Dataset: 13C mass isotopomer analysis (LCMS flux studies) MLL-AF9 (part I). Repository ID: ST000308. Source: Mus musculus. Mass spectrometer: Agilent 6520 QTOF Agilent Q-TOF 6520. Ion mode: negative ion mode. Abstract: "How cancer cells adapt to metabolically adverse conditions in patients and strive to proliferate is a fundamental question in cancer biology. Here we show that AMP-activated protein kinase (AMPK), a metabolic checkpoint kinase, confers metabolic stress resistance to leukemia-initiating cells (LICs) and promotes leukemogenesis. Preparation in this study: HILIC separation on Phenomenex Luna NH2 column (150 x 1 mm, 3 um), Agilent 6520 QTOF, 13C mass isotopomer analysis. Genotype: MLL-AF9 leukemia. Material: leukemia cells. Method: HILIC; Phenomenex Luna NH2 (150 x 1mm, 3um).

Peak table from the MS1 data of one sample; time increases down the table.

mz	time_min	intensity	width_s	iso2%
724.487	2.30	1.4e3	15	-
522.106	2.32	4.9e3	6	-
369.240	2.32	3.4e3	32	-
593.129	2.32	3.2e3	6	-
319.096	2.32	2.9e3	4	-
715.182	2.32	2.6e3	5	-
454.334	2.32	2.4e3	15	-
306.150	2.32	2.2e3	5	-
714.188	2.32	2.0e3	5	-
93.034	2.32	1.4e3	8	-
224.068	2.34	5.9e3	5	-
1077.694	2.34	5.4e3	4	83
608.388	2.34	5.1e3	5	-
628.369	2.34	5.0e3	6	44
281.247	2.34	4.6e3	6	-
626.350	2.34	4.4e3	5	-
520.324	2.34	3.8e3	10	-
464.314	2.34	3.4e3	4	-
372.160	2.34	3.3e3	6	-
624.385	2.34	2.9e3	4	-
844.947	2.34	2.7e3	6	-
894.943	2.34	2.5e3	5	-
227.200	2.34	2.4e3	10	-
944.940	2.34	2.3e3	6	-
483.310	2.34	2.0e3	5	-
279.231	2.34	2.0e3	6	-
168.043	2.34	1.9e3	7	-
1009.641	2.34	1.9e3	4	-
601.336	2.34	1.7e3	8	-
622.371	2.34	1.5e3	5	-
1035.686	2.35	5.4e3	4	-
1065.701	2.35	3.6e3	6	87
794.949	2.35	2.0e3	6	-
744.954	2.35	2.0e3	6	-
694.956	2.35	1.7e3	7	-
242.082	2.35	1.7e3	8	-
644.958	2.35	1.7e3	8	-
994.935	2.35	1.4e3	4	-
1081.692	2.37	4.9e3	6	76
588.260	2.37	4.6e3	7	78
241.082	2.37	4.1e3	10	-
610.401	2.37	3.5e3	9	-
296.082	2.37	1.7e3	6	-
594.961	2.37	1.3e3	8	-
998.673	2.39	3.4e3	4	-
134.046	2.39	3.4e3	8	-
356.102	2.39	2.5e3	7	-
164.034	2.39	2.1e3	9	-
488.290	2.39	1.6e3	5	-
596.382	2.40	5.7e3	4	-
574.288	2.40	4.3e3	5	-
570.373	2.40	4.0e3	7	-
618.293	2.40	3.2e3	6	-
548.343	2.40	1.7e3	7	-
536.368	2.40	1.6e3	6	-
494.969	2.40	1.4e3	7	-
730.552	2.40	1.3e3	25	-
612.417	2.42	4.8e3	7	-
682.426	2.42	4.4e3	12	45
620.418	2.42	3.4e3	4	-
616.286	2.42	3.0e3	9	-
374.139	2.42	2.7e3	7	-
443.232	2.42	1.7e3	8	-
251.029	2.42	1.7e3	14	-
280.983	2.42	1.3e3	14	-
858.553	2.42	1.3e3	4	-
842.622	2.44	2.6e3	16	-
806.558	2.44	2.5e3	13	-
844.623	2.44	2.3e3	15	-
818.608	2.44	2.3e3	15	-
153.991	2.44	2.0e3	17	-
633.486	2.44	1.7e3	15	-
754.535	2.44	1.6e3	9	-
648.305	2.44	1.3e3	7	-
701.520	2.45	4.7e3	19	-
752.554	2.45	3.7e3	36	-
539.252	2.45	3.2e3	12	-
756.501	2.45	3.0e3	25	60
640.413	2.45	2.6e3	11	-
780.526	2.45	2.5e3	14	-
782.511	2.47	4.5e3	16	-
670.423	2.47	4.2e3	9	41
647.463	2.47	2.9e3	22	-
305.080	2.47	2.8e3	8	-
675.494	2.47	2.6e3	21	-
696.443	2.47	1.6e3	6	-
497.254	2.47	1.5e3	15	-
792.529	2.47	1.4e3	14	-
263.048	2.47	1.4e3	15	-
699.490	2.47	1.3e3	14	-
642.425	2.49	6.0e3	13	34
808.534	2.49	5.3e3	23	-
702.534	2.49	3.1e3	23	-
620.403	2.49	2.9e3	6	-
832.551	2.49	2.5e3	24	-
824.566	2.49	2.4e3	8	-
729.553	2.49	1.9e3	32	-
696.435	2.49	1.7e3	16	-
694.466	2.49	1.6e3	14	-
517.144	2.49	1.6e3	9	-
843.627	2.49	1.5e3	15	-
230.986	2.49	1.4e3	24	-
733.558	2.49	1.2e3	15	-
700.527	2.50	4.7e3	20	-
489.277	2.50	3.5e3	7	-
742.528	2.50	2.4e3	23	-
619.400	2.50	2.4e3	13	-
208.933	2.50	1.9e3	20	-
433.140	2.50	1.6e3	5	-
766.526	2.50	1.5e3	12	-
249.974	2.50	1.4e3	31	-
797.542	2.50	1.3e3	8	-
330.977	2.50	1.3e3	42	-
655.507	2.50	1.2e3	10	-
572.383	2.52	4.3e3	11	-
768.543	2.52	2.5e3	18	-
293.054	2.52	2.1e3	17	-
673.475	2.52	2.0e3	16	-
377.269	2.52	1.7e3	5	-
668.441	2.52	1.3e3	18	-
822.575	2.54	5.2e3	30	-
846.641	2.54	4.6e3	32	65
473.282	2.54	3.3e3	6	-
598.397	2.54	2.6e3	9	-
703.532	2.54	1.5e3	22	-
720.480	2.54	1.4e3	16	-
263.045	2.54	1.4e3	15	-
778.550	2.54	1.3e3	15	-
522.391	2.54	1.3e3	8	-
321.209	2.55	4.7e3	6	-
653.299	2.55	4.7e3	7	-
624.415	2.55	4.4e3	13	44
351.221	2.55	2.9e3	7	-
335.225	2.55	2.9e3	7	-
881.502	2.55	2.7e3	6	-
648.462	2.55	2.5e3	18	-
349.241	2.55	2.1e3	6	-
795.529	2.55	1.8e3	17	-
261.056	2.55	1.5e3	36	-
825.575	2.55	1.4e3	31	-
850.618	2.55	1.4e3	10	-
798.532	2.55	1.3e3	16	-
258.920	2.57	3.7e3	22	-
232.924	2.57	2.4e3	21	-
376.154	2.57	1.9e3	8	-
439.270	2.57	1.9e3	5	-
552.273	2.57	1.7e3	5	-
337.206	2.59	4.3e3	6	-
419.317	2.59	2.1e3	7	-
425.262	2.59	2.0e3	7	-
687.601	2.59	1.5e3	12	-
883.512	2.59	1.5e3	7	-
810.536	2.60	6.1e3	24	-
381.232	2.60	3.7e3	5	-
823.579	2.60	2.7e3	34	-
833.513	2.60	2.3e3	6	-
368.974	2.60	1.8e3	6	-
839.492	2.60	1.7e3	5	-
330.918	2.60	1.5e3	24	-
312.906	2.60	1.3e3	15	-
323.189	2.62	3.0e3	5	-
411.241	2.62	1.7e3	9	-
345.087	2.62	1.6e3	27	-
257.924	2.62	1.5e3	17	-
697.173	2.62	1.3e3	47	-
465.154	2.64	4.0e3	15	-
835.533	2.64	3.0e3	9	-
834.551	2.64	2.9e3	13	-
923.464	2.64	2.0e3	8	-
250.144	2.64	1.7e3	7	-
463.286	2.64	1.7e3	3	-
353.202	2.65	4.3e3	6	-
815.489	2.65	3.5e3	9	-
634.452	2.65	1.3e3	5	-
309.173	2.67	6.0e3	7	-
784.517	2.67	4.4e3	26	68
708.481	2.67	3.1e3	20	-
811.536	2.67	3.0e3	24	-
404.148	2.67	2.5e3	15	-
397.227	2.67	2.5e3	5	-
806.551	2.67	1.8e3	8	-
709.374	2.69	5.6e3	7	-
420.092	2.69	3.2e3	6	-
812.533	2.69	2.8e3	24	-
709.474	2.69	2.0e3	12	-
686.437	2.70	3.8e3	18	-
509.216	2.72	5.8e3	7	-
583.269	2.72	3.0e3	5	-
834.562	2.72	2.6e3	20	-
711.447	2.72	2.4e3	10	-
712.452	2.72	2.4e3	17	-
734.500	2.72	2.0e3	23	-
522.318	2.72	1.9e3	7	-
754.550	2.72	1.4e3	16	-
713.445	2.72	1.3e3	12	-
660.576	2.74	3.2e3	36	-
470.330	2.74	1.9e3	8	-
649.393	2.74	1.7e3	6	-
860.569	2.74	1.3e3	16	-
765.471	2.75	5.5e3	11	-
